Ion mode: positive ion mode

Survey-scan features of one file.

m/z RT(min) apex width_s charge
705.348 10.71 1.3e1 3 2
696.418 10.71 1.1e1 8 -
156.990 10.71 1.1e1 5 -
184.990 10.72 2.5e1 9 -
140.994 10.72 1.2e1 6 -
262.229 10.72 8.1e0 6 -
243.223 10.72 7.1e0 4 -
355.275 10.73 8.1e0 4 -
706.325 10.73 6.1e0 3 -
182.985 10.74 2.8e1 5 -
114.077 10.74 8.1e0 4 -
595.288 10.75 1.3e1 6 -
102.092 10.75 1.2e1 17 -
159.969 10.76 1.1e1 3 -
109.524 10.76 5.1e0 9 -
114.974 10.76 1.1e1 3 -
142.963 10.78 6.1e0 5 -
111.981 10.79 2.4e1 7 -
335.260 10.79 2.3e1 4 -
139.992 10.80 2.8e1 7 -
142.968 10.80 1.4e1 5 -
102.086 10.81 1.1e1 7 -
101.010 10.81 7.1e0 6 -
115.965 10.82 2.0e1 11 -
156.993 10.82 6.3e0 3 -
184.985 10.82 2.3e1 3 -
348.162 10.82 1.0e1 5 -
241.891 10.83 2.4e1 12 -
452.256 10.83 1.2e1 3 -
143.965 10.84 2.4e1 4 -
155.005 10.84 2.4e1 5 -
159.972 10.85 1.0e1 12 -
519.329 10.86 3.9e1 7 -
142.967 10.86 1.0e1 5 -
101.506 10.86 7.1e0 4 -
112.516 10.87 1.5e1 6 -
101.075 10.87 8.8e0 6 -
147.969 10.87 8.1e0 4 -
201.006 10.89 1.5e1 4 -
223.992 10.89 9.1e0 2 -
